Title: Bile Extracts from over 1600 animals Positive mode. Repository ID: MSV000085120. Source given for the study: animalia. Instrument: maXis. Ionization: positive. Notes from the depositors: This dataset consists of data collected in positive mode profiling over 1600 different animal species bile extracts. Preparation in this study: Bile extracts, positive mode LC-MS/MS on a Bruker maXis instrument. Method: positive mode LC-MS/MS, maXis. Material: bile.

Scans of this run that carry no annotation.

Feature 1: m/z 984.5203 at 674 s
| m/e | Rel. Int. |
| :--- | :--- |
| 780.5460 | 100 |
| 782.5614 | 42 |
| 721.4747 | 41 |
| 781.5513 | 36 |
| 146.9815 | 32 |
| 597.4915 | 24 |
| 723.4932 | 24 |
| 850.6716 | 19 |
| 722.4828 | 18 |
| 781.4906 | 16 |
| 783.5622 | 16 |
| 575.4611 | 8 |
| 598.4875 | 8 |
| 597.4082 | 8 |
| 851.6756 | 8 |
| 575.5140 | 7 |
| 724.4847 | 7 |
| 783.5020 | 7 |
| 788.5195 | 7 |
| 599.5137 | 7 |
| 782.4095 | 6 |
| 849.5302 | 6 |
| 851.6122 | 6 |
| 784.5767 | 5 |
| 576.4875 | 5 |
| 848.5118 | 5 |
| 848.5551 | 5 |
| 579.0488 | 5 |
| 721.3963 | 5 |
| 158.9680 | 5 |
| 577.3850 | 5 |
| 359.0414 | 5 |
| 437.1874 | 5 |
| 725.3173 | 5 |

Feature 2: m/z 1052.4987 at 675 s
| m/e | Rel. Int. |
| :--- | :--- |
| 780.5541 | 100 |
| 782.5747 | 36 |
| 781.5481 | 34 |
| 146.9857 | 26 |
| 783.5541 | 21 |
| 721.4851 | 20 |
| 723.4941 | 13 |
| 848.4451 | 12 |
| 598.4940 | 9 |
| 848.5195 | 9 |
| 597.4764 | 8 |
| 851.6768 | 8 |
| 783.4570 | 7 |
| 850.6944 | 6 |
| 724.4973 | 6 |
| 850.5180 | 6 |
| 789.4466 | 5 |

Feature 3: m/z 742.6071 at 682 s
| m/e | Rel. Int. |
| :--- | :--- |
| 674.6085 | 100 |
| 675.6097 | 56 |
| 603.5450 | 46 |
| 604.5508 | 32 |
| 671.6046 | 26 |
| 676.6162 | 15 |
| 263.2410 | 12 |
| 577.5316 | 11 |
| 670.6286 | 10 |
| 306.2832 | 9 |
| 603.4305 | 8 |
| 672.5919 | 8 |
| 670.5576 | 6 |
| 675.5093 | 6 |
| 341.3153 | 6 |
| 175.1497 | 6 |
| 307.2833 | 6 |
| 696.5834 | 6 |
| 267.2282 | 5 |
| 599.5085 | 5 |
| 120.9706 | 5 |
| 604.4821 | 5 |
| 96.0900 | 5 |
| 279.0085 | 5 |
| 602.2109 | 5 |
| 605.5254 | 5 |
| 696.5364 | 5 |
| 267.2700 | 5 |
| 671.5004 | 4 |

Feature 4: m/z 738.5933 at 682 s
| m/e | Rel. Int. |
| :--- | :--- |
| 670.6097 | 100 |
| 671.6276 | 63 |
| 674.6080 | 53 |
| 674.5705 | 26 |
| 670.5289 | 21 |
| 672.6003 | 15 |
| 184.0798 | 11 |
| 675.6260 | 10 |
| 599.4711 | 8 |
| 164.0064 | 7 |
| 135.0034 | 7 |
| 156.9958 | 6 |
| 622.2973 | 6 |
| 344.2599 | 6 |
| 671.4761 | 5 |

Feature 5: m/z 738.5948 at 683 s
| m/e | Rel. Int. |
| :--- | :--- |
| 670.6151 | 100 |
| 671.6057 | 44 |
| 674.6115 | 31 |
| 672.6210 | 11 |
| 671.4533 | 4 |
| 670.4099 | 3 |
| 226.9279 | 3 |
| 673.6021 | 2 |
| 120.9235 | 2 |
| 675.5671 | 2 |
| 599.4995 | 2 |
| 735.4204 | 2 |
| 440.2509 | 2 |
| 670.4552 | 2 |

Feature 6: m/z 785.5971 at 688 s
| m/e | Rel. Int. |
| :--- | :--- |
| 184.0759 | 100 |
| 146.9852 | 31 |
| 577.5266 | 9 |
| 599.5006 | 8 |
| 782.5696 | 8 |
| 600.5063 | 6 |
| 723.4984 | 6 |
| 723.4608 | 6 |
| 724.5085 | 6 |
| 167.9839 | 6 |
| 783.5778 | 5 |
| 439.2249 | 5 |
| 598.4917 | 5 |
| 781.5530 | 5 |
| 504.2506 | 5 |
| 185.0777 | 4 |
| 599.4308 | 4 |
| 783.5227 | 4 |
| 578.5373 | 4 |
| 576.5195 | 3 |
| 722.4817 | 3 |
| 443.2489 | 3 |
| 185.9948 | 2 |
| 325.2142 | 2 |
| 578.4955 | 2 |
| 146.9502 | 2 |
| 329.2353 | 2 |

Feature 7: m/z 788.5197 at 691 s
| m/e | Rel. Int. |
| :--- | :--- |
| 788.5166 | 100 |
| 184.0751 | 79 |
| 167.9802 | 22 |
| 439.2257 | 19 |
| 504.2455 | 18 |
| 185.9889 | 12 |
| 325.2091 | 11 |
| 185.0783 | 11 |
| 329.2395 | 9 |
| 505.2445 | 7 |
| 745.4594 | 7 |
| 164.0081 | 6 |
| 443.2459 | 6 |
| 439.1859 | 5 |
| 440.2292 | 5 |
| 649.5277 | 4 |
| 325.1721 | 3 |
| 461.2162 | 3 |
| 508.2719 | 3 |
| 441.2325 | 2 |
| 341.2827 | 2 |
| 784.5790 | 2 |
| 137.0147 | 2 |
| 439.1433 | 2 |
| 120.9645 | 2 |
| 186.0737 | 2 |
| 670.5955 | 2 |
| 462.2029 | 2 |
| 509.2666 | 2 |
| 746.4573 | 2 |
| 506.2718 | 2 |
| 522.3340 | 2 |
| 329.1874 | 2 |
| 482.2333 | 2 |
| 452.2234 | 2 |
| 184.0253 | 2 |

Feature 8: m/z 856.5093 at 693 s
| m/e | Rel. Int. |
| :--- | :--- |
| 788.5179 | 100 |
| 789.5195 | 29 |
| 790.5333 | 11 |
| 439.2302 | 8 |
| 146.9801 | 8 |
| 504.2520 | 7 |
| 673.5184 | 5 |
| 226.9538 | 4 |
| 782.5392 | 4 |
| 788.3074 | 4 |
| 746.4638 | 4 |
| 789.3815 | 4 |
| 505.2458 | 3 |
| 786.4936 | 3 |
| 185.9916 | 3 |
| 244.9077 | 3 |
| 184.0617 | 3 |
| 231.0207 | 3 |
| 159.9714 | 3 |

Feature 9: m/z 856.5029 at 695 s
| m/e | Rel. Int. |
| :--- | :--- |
| 788.5098 | 100 |
| 789.5083 | 45 |
| 790.5196 | 19 |
| 789.4583 | 15 |
| 167.9850 | 9 |
| 789.3852 | 7 |
| 788.3809 | 7 |
| 504.2547 | 7 |
| 185.9875 | 6 |
| 226.9308 | 5 |
| 226.9530 | 5 |
| 430.9215 | 5 |
| 439.2079 | 5 |
| 239.0978 | 5 |
| 146.9795 | 5 |
| 673.5010 | 4 |
| 443.2343 | 4 |
| 788.3011 | 4 |
| 852.6988 | 4 |
| 601.4800 | 4 |
| 799.4987 | 3 |
| 484.2403 | 3 |
| 439.1615 | 3 |

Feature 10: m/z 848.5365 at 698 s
| m/e | Rel. Int. |
| :--- | :--- |
| 780.5548 | 100 |
| 146.9841 | 95 |
| 721.4726 | 57 |
| 597.4790 | 49 |
| 781.5559 | 40 |
| 782.5649 | 32 |
| 722.4873 | 27 |
| 575.5013 | 24 |
| 598.4900 | 17 |
| 723.4939 | 15 |
| 599.4920 | 15 |
| 577.5155 | 13 |
| 783.5693 | 12 |
| 164.9998 | 11 |
| 724.5008 | 9 |
| 722.4144 | 8 |
| 724.4601 | 8 |
| 226.9548 | 7 |
| 780.3548 | 6 |
| 441.2415 | 6 |
| 721.3572 | 5 |
| 576.5011 | 5 |
| 597.4078 | 5 |
| 600.5083 | 5 |
| 158.9629 | 4 |
| 239.2468 | 4 |
| 597.3677 | 4 |
| 782.2797 | 4 |
| 781.4105 | 4 |
| 578.5026 | 4 |
| 575.3975 | 3 |
| 782.3972 | 3 |
| 465.2359 | 3 |
| 598.3998 | 3 |
| 644.5720 | 3 |
| 788.5048 | 3 |

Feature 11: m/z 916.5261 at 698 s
| m/e | Rel. Int. |
| :--- | :--- |
| 780.5563 | 100 |
| 146.9827 | 62 |
| 721.4839 | 47 |
| 782.5658 | 40 |
| 781.5647 | 38 |
| 597.4902 | 36 |
| 722.4930 | 24 |
| 723.4969 | 22 |
| 575.5031 | 21 |
| 598.4924 | 19 |
| 226.9462 | 14 |
| 850.6640 | 11 |
| 783.5695 | 11 |
| 577.5149 | 10 |
| 599.5008 | 10 |
| 576.5010 | 10 |
| 600.5151 | 10 |
| 783.5066 | 9 |
| 597.4212 | 8 |
| 599.4614 | 7 |
| 598.4376 | 6 |
| 850.6226 | 6 |
| 597.3643 | 6 |
| 164.9927 | 6 |
| 724.4902 | 6 |
| 723.4138 | 6 |
| 782.4119 | 5 |
| 577.4739 | 4 |
| 239.2365 | 4 |
| 849.4122 | 4 |
| 722.3461 | 4 |
| 294.8992 | 4 |
| 475.2962 | 4 |
| 632.9922 | 4 |
| 282.0135 | 4 |
| 848.5048 | 4 |

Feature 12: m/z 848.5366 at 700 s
| m/e | Rel. Int. |
| :--- | :--- |
| 146.9828 | 100 |
| 780.5486 | 97 |
| 597.4847 | 63 |
| 721.4774 | 58 |
| 782.5591 | 43 |
| 781.5530 | 36 |
| 723.4879 | 21 |
| 599.4944 | 21 |
| 575.4979 | 20 |
| 783.5632 | 20 |
| 598.4954 | 18 |
| 722.4660 | 16 |
| 576.4984 | 16 |
| 598.4407 | 10 |
| 721.3737 | 8 |
| 164.9960 | 7 |
| 226.9508 | 6 |
| 465.2404 | 5 |
| 724.4913 | 5 |
| 725.4987 | 5 |
| 600.5095 | 5 |
| 239.2349 | 5 |
| 577.5256 | 4 |
| 780.3759 | 4 |
| 578.5368 | 4 |
| 788.5043 | 4 |
| 597.3583 | 4 |
| 781.4417 | 4 |
| 720.4351 | 3 |
| 600.4773 | 3 |
| 784.5579 | 3 |
| 575.3738 | 3 |
| 600.4409 | 3 |
| 721.2990 | 3 |
| 184.0777 | 3 |
| 226.9227 | 3 |

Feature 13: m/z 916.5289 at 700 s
| m/e | Rel. Int. |
| :--- | :--- |
| 780.5546 | 100 |
| 146.9830 | 66 |
| 782.5617 | 48 |
| 781.5508 | 47 |
| 721.4732 | 47 |
| 597.4842 | 28 |
| 598.4946 | 25 |
| 723.4929 | 18 |
| 783.5815 | 17 |
| 599.4910 | 16 |
| 722.4882 | 16 |
| 723.4526 | 13 |
| 576.5167 | 13 |
| 597.4151 | 10 |
| 599.4543 | 9 |
| 577.4996 | 8 |
| 850.6920 | 8 |
| 782.4564 | 8 |
| 600.5043 | 8 |
| 158.9573 | 7 |
| 575.5117 | 6 |
| 783.4937 | 6 |
| 780.3752 | 5 |
| 441.2404 | 5 |
| 724.4989 | 4 |
| 806.5638 | 4 |
| 780.2877 | 4 |
| 575.4096 | 4 |
| 578.5188 | 4 |
| 644.9580 | 4 |
| 465.2325 | 4 |
| 781.3563 | 4 |
| 852.7174 | 4 |
| 239.2329 | 3 |
| 165.0000 | 3 |
| 226.9497 | 3 |

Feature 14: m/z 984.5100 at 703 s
| m/e | Rel. Int. |
| :--- | :--- |
| 780.5491 | 100 |
| 781.5473 | 46 |
| 782.5632 | 42 |
| 146.9851 | 23 |
| 721.4547 | 23 |
| 597.4847 | 22 |
| 723.4532 | 16 |
| 783.5510 | 14 |
| 575.5031 | 11 |
| 599.5015 | 11 |
| 722.4918 | 9 |
| 848.5409 | 8 |
| 598.4874 | 8 |
| 226.9533 | 7 |
| 850.7043 | 7 |
| 597.3848 | 6 |
| 299.0719 | 6 |
| 781.3847 | 6 |
| 784.5634 | 6 |
| 721.3005 | 5 |
| 788.4540 | 5 |
| 598.4366 | 5 |
| 153.1298 | 5 |
| 724.4507 | 4 |
| 850.6411 | 4 |
| 319.1911 | 4 |
| 280.9988 | 4 |
| 556.8618 | 4 |

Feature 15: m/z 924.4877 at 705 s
| m/e | Rel. Int. |
| :--- | :--- |
| 788.5118 | 100 |
| 789.5172 | 34 |
| 790.5136 | 17 |
| 185.9881 | 10 |
| 788.4240 | 9 |
| 329.2545 | 8 |
| 788.3231 | 7 |
| 504.2575 | 6 |
| 482.2570 | 6 |
| 857.5203 | 5 |
| 164.9962 | 5 |
| 674.4681 | 5 |
| 599.0013 | 5 |
| 788.2303 | 5 |
| 504.2229 | 4 |
| 780.5651 | 4 |
| 346.9993 | 4 |
| 498.8792 | 4 |

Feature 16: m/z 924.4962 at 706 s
| m/e | Rel. Int. |
| :--- | :--- |
| 788.5114 | 100 |
| 789.5195 | 47 |
| 185.9921 | 14 |
| 146.9850 | 11 |
| 790.5217 | 11 |
| 167.9816 | 8 |
| 167.9621 | 8 |
| 789.4230 | 8 |
| 504.1660 | 7 |
| 184.0776 | 7 |
| 505.2457 | 6 |
| 780.5496 | 6 |
| 806.5857 | 6 |
| 504.2448 | 6 |
| 294.9454 | 5 |
| 853.7518 | 5 |
| 329.2281 | 5 |
| 730.4637 | 5 |
| 597.4982 | 5 |
| 653.9443 | 5 |

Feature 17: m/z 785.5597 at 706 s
| m/e | Rel. Int. |
| :--- | :--- |
| 184.0743 | 100 |
| 146.9825 | 45 |
| 599.5029 | 13 |
| 782.5656 | 11 |
| 577.5110 | 10 |
| 167.9794 | 10 |
| 723.4855 | 10 |
| 598.4849 | 9 |
| 783.5689 | 9 |
| 600.5082 | 7 |
| 724.5006 | 7 |
| 185.0792 | 6 |
| 504.2426 | 6 |
| 578.5226 | 5 |
| 439.2207 | 4 |
| 576.5137 | 4 |
| 185.9941 | 4 |
| 722.4534 | 4 |
| 781.5578 | 3 |
| 723.4044 | 3 |
| 125.0057 | 3 |
| 782.4899 | 3 |
| 443.2090 | 3 |
| 329.2475 | 3 |
| 600.4517 | 2 |
| 147.9775 | 2 |
| 724.4559 | 2 |
| 783.4724 | 2 |
| 325.2074 | 2 |
| 148.9854 | 2 |
| 164.9982 | 2 |
| 508.2711 | 2 |
| 745.4792 | 2 |
| 184.0133 | 2 |
| 601.5096 | 2 |
| 444.2468 | 2 |

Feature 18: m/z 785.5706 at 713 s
| m/e | Rel. Int. |
| :--- | :--- |
| 184.0752 | 100 |
| 146.9837 | 38 |
| 599.4982 | 13 |
| 577.5155 | 12 |
| 782.5610 | 12 |
| 723.4883 | 10 |
| 600.4993 | 8 |
| 783.5600 | 8 |
| 167.9821 | 7 |
| 185.0815 | 7 |
| 598.4854 | 6 |
| 504.2391 | 6 |
| 439.2102 | 6 |
| 578.5209 | 6 |
| 724.5045 | 5 |
| 329.2390 | 5 |
| 724.4486 | 4 |
| 576.4978 | 4 |
| 185.9953 | 3 |
| 781.5580 | 3 |
| 723.4244 | 3 |
| 599.4257 | 2 |
| 167.9620 | 2 |
| 782.4735 | 2 |
| 745.4816 | 2 |
| 722.4949 | 2 |
| 467.2399 | 2 |
| 147.9852 | 2 |

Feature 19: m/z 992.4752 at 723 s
| m/e | Rel. Int. |
| :--- | :--- |
| 788.5157 | 100 |
| 789.4908 | 29 |
| 790.5213 | 23 |
| 788.4498 | 19 |
| 788.3711 | 16 |
| 158.9712 | 14 |
| 806.5767 | 11 |
| 789.3961 | 10 |
| 226.9513 | 10 |
| 785.5698 | 8 |
| 780.5694 | 8 |
| 858.5117 | 7 |
| 439.2432 | 7 |
| 857.4973 | 7 |
| 598.5002 | 6 |
| 689.6110 | 6 |
| 925.6833 | 6 |
| 472.9265 | 6 |
| 797.5492 | 6 |
| 121.1012 | 6 |
| 146.9875 | 6 |
| 325.9989 | 5 |

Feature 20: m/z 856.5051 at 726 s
| m/e | Rel. Int. |
| :--- | :--- |
| 788.5100 | 100 |
| 789.5165 | 58 |
| 790.5328 | 14 |
| 439.2195 | 9 |
| 504.2368 | 8 |
| 167.9790 | 7 |
| 226.9489 | 6 |
| 482.2633 | 5 |
| 784.5809 | 5 |
| 789.3376 | 4 |
| 185.9868 | 4 |
| 791.5081 | 3 |
| 796.5244 | 3 |
| 146.9731 | 3 |
| 788.3101 | 3 |
| 675.5453 | 3 |
| 439.1809 | 3 |
| 854.5118 | 2 |
| 792.5530 | 2 |
| 158.9697 | 2 |
| 548.3284 | 2 |
| 745.4587 | 2 |
| 782.5082 | 2 |
| 142.9518 | 2 |
| 167.9436 | 2 |
| 189.0164 | 2 |

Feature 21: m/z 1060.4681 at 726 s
| m/e | Rel. Int. |
| :--- | :--- |
| 788.5191 | 100 |
| 789.5190 | 50 |
| 780.5495 | 20 |
| 790.5402 | 13 |
| 146.9783 | 11 |
| 788.3994 | 11 |
| 781.5441 | 10 |
| 597.4865 | 8 |
| 856.5083 | 8 |
| 782.5409 | 8 |
| 226.9550 | 8 |
| 294.9286 | 7 |
| 782.5877 | 7 |
| 789.3211 | 7 |
| 504.2527 | 6 |
| 796.5359 | 6 |
| 362.8982 | 6 |
| 781.1079 | 6 |
| 924.4915 | 6 |
| 188.0372 | 5 |
| 508.2405 | 5 |
| 809.5806 | 5 |

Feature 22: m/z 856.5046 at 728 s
| m/e | Rel. Int. |
| :--- | :--- |
| 788.5143 | 100 |
| 789.5216 | 49 |
| 790.5262 | 16 |
| 789.4393 | 8 |
| 146.9863 | 8 |
| 226.9525 | 6 |
| 167.9805 | 6 |
| 439.2241 | 6 |
| 443.2580 | 5 |
| 185.9892 | 4 |
| 791.5159 | 4 |
| 508.2522 | 3 |
| 789.3715 | 3 |
| 504.2493 | 3 |
| 789.3369 | 3 |
| 482.2582 | 3 |
| 673.4945 | 3 |
| 158.9637 | 3 |
| 788.2444 | 3 |
| 796.5452 | 3 |
| 745.4618 | 2 |
| 524.2294 | 2 |
| 675.5168 | 2 |
| 444.2869 | 2 |
| 516.9282 | 2 |
| 674.5008 | 2 |

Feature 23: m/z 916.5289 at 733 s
| m/e | Rel. Int. |
| :--- | :--- |
| 780.5531 | 100 |
| 146.9841 | 77 |
| 721.4801 | 56 |
| 782.5644 | 46 |
| 781.5515 | 44 |
| 597.4839 | 42 |
| 598.4825 | 22 |
| 599.4941 | 21 |
| 722.4857 | 19 |
| 226.9515 | 19 |
| 783.5685 | 18 |
| 575.5041 | 15 |
| 723.4925 | 15 |
| 577.5182 | 9 |
| 362.9320 | 9 |
| 788.5117 | 8 |
| 780.3751 | 8 |
| 164.9950 | 8 |
| 576.5016 | 7 |
| 724.5161 | 6 |
| 784.5706 | 5 |
| 430.9080 | 5 |
| 465.2345 | 5 |
| 294.9380 | 4 |
| 147.9835 | 3 |
| 781.4145 | 3 |
| 782.4116 | 3 |
| 600.4935 | 3 |
| 789.5081 | 3 |
| 575.4286 | 3 |
| 578.4966 | 3 |
| 721.2029 | 3 |
| 184.0728 | 2 |
| 724.3690 | 2 |
| 158.9654 | 2 |
| 524.3082 | 2 |

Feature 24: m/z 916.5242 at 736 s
| m/e | Rel. Int. |
| :--- | :--- |
| 780.5481 | 100 |
| 781.5562 | 49 |
| 782.5593 | 30 |
| 783.5653 | 13 |
| 721.4855 | 12 |
| 780.4172 | 10 |
| 146.9834 | 8 |
| 848.5430 | 6 |
| 722.4635 | 6 |
| 597.4839 | 5 |
| 723.4830 | 5 |
| 850.5315 | 4 |
| 598.4630 | 4 |
| 781.4072 | 4 |
| 782.3742 | 4 |
| 784.5920 | 4 |
| 430.9257 | 3 |
| 226.9314 | 3 |
| 721.3939 | 3 |
| 849.5479 | 3 |
| 325.0025 | 2 |
| 788.5435 | 2 |
| 430.8689 | 2 |
| 851.5621 | 2 |

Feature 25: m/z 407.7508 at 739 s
| m/e | Rel. Int. |
| :--- | :--- |
| 335.1665 | 100 |
| 184.0746 | 82 |
| 163.0178 | 58 |
| 189.0074 | 47 |
| 355.1929 | 35 |
| 125.0014 | 31 |
| 333.1495 | 29 |
| 336.1687 | 29 |
| 181.0280 | 22 |
| 351.1595 | 21 |
| 334.1706 | 19 |
| 337.1701 | 19 |
| 191.0000 | 18 |
| 225.0417 | 18 |
| 353.1761 | 18 |
| 174.9931 | 17 |
| 203.0193 | 17 |
| 185.0133 | 15 |
| 331.1334 | 10 |
| 170.9998 | 10 |
| 201.0168 | 10 |
| 255.0645 | 10 |
| 227.0367 | 10 |
| 352.1678 | 9 |
| 215.0352 | 9 |
| 172.9921 | 8 |
| 239.0568 | 8 |
| 199.0018 | 8 |
| 169.0241 | 8 |
| 283.1176 | 8 |
| 171.0266 | 8 |
| 199.0293 | 8 |
| 183.0341 | 8 |
| 354.1806 | 7 |
| 182.9983 | 7 |
| 164.0240 | 7 |

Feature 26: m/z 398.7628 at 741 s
| m/e | Rel. Int. |
| :--- | :--- |
| 337.2037 | 100 |
| 339.2197 | 24 |
| 338.2080 | 21 |
| 319.1919 | 17 |
| 331.2173 | 15 |
| 355.2169 | 13 |
| 163.0155 | 11 |
| 357.2309 | 9 |
| 184.0757 | 9 |
| 360.2162 | 7 |
| 125.0027 | 7 |
| 335.1673 | 7 |
| 340.2219 | 5 |
| 313.1983 | 5 |
| 133.9753 | 5 |
| 226.9421 | 4 |
| 216.9814 | 4 |
| 331.1363 | 4 |
| 337.1266 | 4 |
| 181.0215 | 4 |
| 213.9618 | 3 |
| 332.2198 | 3 |
| 320.1895 | 3 |
| 314.2025 | 3 |
| 341.1921 | 3 |
| 215.9567 | 3 |
| 349.2268 | 3 |
| 319.1481 | 3 |
| 95.0896 | 3 |
| 333.1597 | 3 |
| 353.1788 | 3 |
| 356.2041 | 2 |
| 334.1603 | 2 |
| 351.1693 | 2 |
| 358.2265 | 2 |
| 336.1703 | 2 |

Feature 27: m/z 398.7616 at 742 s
| m/e | Rel. Int. |
| :--- | :--- |
| 337.2037 | 100 |
| 338.2051 | 19 |
| 319.1942 | 16 |
| 355.2169 | 15 |
| 331.2134 | 14 |
| 339.2183 | 14 |
| 163.0180 | 13 |
| 335.1656 | 8 |
| 357.2282 | 6 |
| 313.2063 | 6 |
| 360.2202 | 6 |
| 125.0022 | 6 |
| 181.0281 | 5 |
| 184.0750 | 4 |
| 224.1096 | 3 |
| 340.2286 | 3 |
| 353.1737 | 3 |
| 133.9707 | 3 |
| 151.9843 | 3 |
| 356.2099 | 3 |
| 341.1949 | 3 |
| 321.2125 | 2 |
| 360.1862 | 2 |
| 333.1446 | 2 |
| 283.2658 | 2 |
| 320.1936 | 2 |
| 336.1727 | 2 |
| 213.9572 | 2 |
| 339.1558 | 2 |

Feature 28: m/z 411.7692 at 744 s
| m/e | Rel. Int. |
| :--- | :--- |
| 337.2039 | 100 |
| 339.2225 | 30 |
| 163.0197 | 21 |
| 338.2077 | 20 |
| 319.1939 | 16 |
| 355.2153 | 14 |
| 357.2314 | 13 |
| 125.0023 | 11 |
| 343.1846 | 9 |
| 184.0747 | 8 |
| 216.9832 | 7 |
| 181.0301 | 7 |
| 360.2193 | 5 |
| 346.2185 | 5 |
| 344.2014 | 5 |
| 358.2373 | 5 |
| 361.2254 | 5 |
| 345.1983 | 5 |
| 190.9674 | 5 |
| 340.2080 | 5 |
| 362.1989 | 5 |
| 321.1922 | 4 |
| 363.2154 | 4 |
| 172.9500 | 4 |
| 228.9853 | 4 |
| 355.1771 | 4 |
| 358.1792 | 4 |
| 162.9498 | 4 |
| 335.1910 | 4 |
| 339.1420 | 4 |
| 104.1126 | 3 |
| 319.1263 | 3 |
| 184.0540 | 3 |
| 201.0114 | 3 |
| 320.1897 | 3 |
| 338.1438 | 3 |

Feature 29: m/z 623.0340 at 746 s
| m/e | Rel. Int. |
| :--- | :--- |
| 540.0040 | 100 |
| 623.0323 | 90 |
| 477.9900 | 40 |
| 558.0120 | 33 |
| 393.9681 | 31 |
| 475.9930 | 27 |
| 455.9885 | 21 |
| 415.9726 | 19 |
| 541.0071 | 17 |
| 413.9697 | 16 |
| 457.9833 | 9 |
| 331.9502 | 9 |
| 478.9760 | 7 |
| 289.9489 | 7 |
| 351.9559 | 7 |
| 395.9707 | 7 |
| 353.9542 | 6 |
| 479.0054 | 6 |
| 391.9771 | 5 |
| 373.9750 | 5 |
| 495.9912 | 5 |
| 559.0287 | 5 |
| 290.9341 | 4 |
| 245.9363 | 4 |
| 416.9556 | 4 |
| 333.9464 | 4 |
| 287.9427 | 4 |
| 291.9340 | 4 |
| 354.9448 | 4 |
| 269.9367 | 4 |
| 371.9576 | 4 |
| 309.9482 | 4 |
| 352.9521 | 3 |
| 602.0322 | 3 |
| 168.0040 | 3 |
| 290.0083 | 3 |

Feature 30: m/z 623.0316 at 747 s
| m/e | Rel. Int. |
| :--- | :--- |
| 623.0331 | 100 |
| 540.0042 | 91 |
| 477.9917 | 37 |
| 558.0147 | 28 |
| 393.9717 | 28 |
| 455.9857 | 17 |
| 475.9876 | 15 |
| 415.9725 | 13 |
| 413.9780 | 13 |
| 541.0076 | 12 |
| 331.9533 | 11 |
| 351.9614 | 9 |
| 289.9465 | 8 |
| 457.9855 | 7 |
| 353.9535 | 7 |
| 559.0015 | 6 |
| 333.9483 | 6 |
| 478.9843 | 6 |
| 290.9302 | 5 |
| 395.9686 | 5 |
| 329.9624 | 5 |
| 287.9491 | 5 |
| 291.9393 | 4 |
| 309.9388 | 4 |
| 477.9115 | 4 |
| 204.9730 | 4 |
| 311.9489 | 4 |
| 125.9923 | 4 |
| 245.9413 | 3 |
| 455.9262 | 3 |
| 288.9303 | 3 |
| 539.8787 | 3 |
| 247.9281 | 3 |
| 274.9328 | 3 |
| 416.9666 | 3 |
| 494.0019 | 3 |

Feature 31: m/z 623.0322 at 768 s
| m/e | Rel. Int. |
| :--- | :--- |
| 540.0050 | 100 |
| 623.0309 | 99 |
| 477.9893 | 40 |
| 558.0170 | 32 |
| 475.9948 | 27 |
| 393.9719 | 25 |
| 455.9886 | 24 |
| 413.9757 | 17 |
| 415.9686 | 16 |
| 541.0111 | 11 |
| 331.9538 | 10 |
| 351.9575 | 9 |
| 289.9471 | 7 |
| 457.9815 | 7 |
| 478.9871 | 6 |
| 269.9370 | 5 |
| 125.9968 | 5 |
| 291.9381 | 5 |
| 373.9668 | 5 |
| 353.9532 | 5 |
| 287.9435 | 5 |
| 411.9825 | 4 |
| 333.9467 | 4 |
| 557.9475 | 4 |
| 391.9735 | 4 |
| 290.9250 | 4 |
| 602.0280 | 4 |
| 352.9464 | 4 |
| 559.0120 | 4 |
| 476.9996 | 4 |
| 395.9701 | 4 |
| 267.9391 | 4 |
| 519.9990 | 4 |
| 329.9538 | 4 |
| 204.9744 | 4 |
| 311.9494 | 3 |

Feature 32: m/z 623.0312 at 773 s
| m/e | Rel. Int. |
| :--- | :--- |
| 540.0047 | 100 |
| 623.0347 | 86 |
| 477.9884 | 38 |
| 558.0157 | 32 |
| 393.9702 | 24 |
| 475.9916 | 23 |
| 455.9856 | 21 |
| 413.9759 | 14 |
| 331.9546 | 12 |
| 415.9686 | 11 |
| 541.0142 | 9 |
| 351.9599 | 8 |
| 457.9807 | 7 |
| 287.9488 | 6 |
| 290.9278 | 6 |
| 416.9641 | 5 |
| 353.9564 | 5 |
| 311.9482 | 5 |
| 289.9404 | 4 |
| 395.9675 | 4 |
| 333.9480 | 4 |
| 391.9727 | 4 |
| 204.9696 | 4 |
| 125.9942 | 4 |
| 373.9601 | 4 |
| 332.9406 | 4 |
| 267.9444 | 4 |
| 371.9638 | 4 |
| 274.9347 | 4 |
| 602.0300 | 4 |
| 269.9312 | 4 |
| 329.9644 | 3 |
| 559.0124 | 3 |
| 352.9382 | 3 |

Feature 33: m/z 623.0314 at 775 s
| m/e | Rel. Int. |
| :--- | :--- |
| 540.0071 | 100 |
| 623.0322 | 90 |
| 477.9893 | 36 |
| 558.0186 | 33 |
| 455.9879 | 22 |
| 475.9947 | 21 |
| 393.9719 | 20 |
| 413.9756 | 17 |
| 415.9702 | 16 |
| 331.9563 | 13 |
| 541.0106 | 11 |
| 457.9825 | 8 |
| 351.9550 | 8 |
| 289.9437 | 7 |
| 373.9669 | 7 |
| 353.9580 | 6 |
| 245.9375 | 6 |
| 291.9410 | 5 |
| 287.9490 | 4 |
| 416.9661 | 4 |
| 478.9885 | 4 |
| 559.0239 | 4 |
| 539.8802 | 4 |
| 269.9334 | 4 |
| 248.9839 | 4 |
| 125.9928 | 4 |
| 476.9989 | 4 |
| 290.9297 | 4 |
| 352.9413 | 3 |
| 395.9610 | 3 |
| 391.9781 | 3 |
| 333.9489 | 3 |
| 309.9568 | 3 |
| 329.9561 | 3 |
| 602.0294 | 3 |
| 288.9391 | 3 |

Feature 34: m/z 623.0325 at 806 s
| m/e | Rel. Int. |
| :--- | :--- |
| 540.0056 | 100 |
| 623.0333 | 95 |
| 477.9884 | 37 |
| 558.0210 | 35 |
| 393.9707 | 24 |
| 475.9939 | 21 |
| 455.9872 | 17 |
| 415.9713 | 15 |
| 413.9753 | 14 |
| 331.9559 | 13 |
| 541.0112 | 12 |
| 351.9617 | 9 |
| 289.9442 | 7 |
| 395.9627 | 7 |
| 353.9561 | 6 |
| 457.9881 | 6 |
| 373.9622 | 6 |
| 478.9830 | 5 |
| 559.0173 | 5 |
| 287.9433 | 5 |
| 291.9423 | 5 |
| 329.9579 | 5 |
| 247.9325 | 5 |
| 391.9758 | 4 |
| 309.9499 | 4 |
| 245.9392 | 4 |
| 290.9305 | 4 |
| 311.9501 | 4 |
| 206.9694 | 4 |
| 125.9937 | 3 |
| 333.9535 | 3 |

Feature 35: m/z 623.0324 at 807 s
| m/e | Rel. Int. |
| :--- | :--- |
| 540.0053 | 100 |
| 623.0319 | 81 |
| 477.9867 | 40 |
| 558.0167 | 27 |
| 393.9722 | 24 |
| 475.9919 | 22 |
| 455.9882 | 17 |
| 413.9763 | 14 |
| 331.9519 | 12 |
| 415.9742 | 11 |
| 541.0086 | 11 |
| 351.9593 | 10 |
| 289.9451 | 9 |
| 457.9824 | 7 |
| 269.9399 | 6 |
| 125.9972 | 6 |
| 290.9285 | 5 |
| 395.9711 | 5 |
| 478.9859 | 5 |
| 287.9449 | 5 |
| 292.9228 | 4 |
| 329.9514 | 4 |
| 352.9447 | 4 |
| 333.9567 | 4 |
| 416.9602 | 4 |
| 373.9635 | 4 |
| 391.9696 | 3 |
| 353.9610 | 3 |
| 559.0155 | 3 |
| 274.9353 | 3 |

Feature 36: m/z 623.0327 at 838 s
| m/e | Rel. Int. |
| :--- | :--- |
| 540.0067 | 100 |
| 623.0335 | 98 |
| 477.9913 | 49 |
| 558.0177 | 43 |
| 475.9928 | 28 |
| 393.9703 | 27 |
| 455.9903 | 21 |
| 415.9740 | 20 |
| 413.9786 | 19 |
| 541.0056 | 14 |
| 331.9535 | 13 |
| 351.9584 | 13 |
| 457.9828 | 10 |
| 289.9433 | 8 |
| 333.9476 | 7 |
| 269.9350 | 7 |
| 373.9626 | 7 |
| 291.9416 | 7 |
| 478.9789 | 7 |
| 204.9749 | 6 |
| 353.9618 | 6 |
| 329.9613 | 5 |
| 287.9411 | 5 |
| 125.9952 | 5 |
| 371.9678 | 5 |
| 411.9788 | 5 |
| 352.9453 | 5 |
| 559.0289 | 5 |
| 349.9581 | 4 |
| 311.9454 | 4 |
| 292.9238 | 4 |
| 495.9942 | 4 |
| 274.9332 | 4 |
| 290.9256 | 4 |
| 395.9675 | 4 |
| 416.9682 | 4 |

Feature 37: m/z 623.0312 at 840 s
| m/e | Rel. Int. |
| :--- | :--- |
| 540.0054 | 100 |
| 623.0303 | 91 |
| 477.9897 | 42 |
| 558.0159 | 32 |
| 475.9940 | 27 |
| 393.9701 | 26 |
| 455.9854 | 23 |
| 413.9719 | 16 |
| 415.9673 | 16 |
| 351.9593 | 11 |
| 331.9534 | 10 |
| 541.0111 | 10 |
| 353.9571 | 8 |
| 457.9834 | 7 |
| 289.9460 | 7 |
| 287.9517 | 6 |
| 125.9942 | 5 |
| 245.9358 | 5 |
| 395.9645 | 5 |
| 333.9523 | 5 |
| 411.9886 | 5 |
| 291.9369 | 5 |
| 329.9612 | 4 |
| 373.9666 | 4 |
| 559.0249 | 4 |
| 478.9874 | 4 |
| 204.9726 | 4 |
| 269.9347 | 4 |
| 311.9503 | 4 |
| 290.9272 | 4 |
| 349.9623 | 3 |
| 391.9676 | 3 |
| 354.9443 | 3 |
| 416.9623 | 3 |
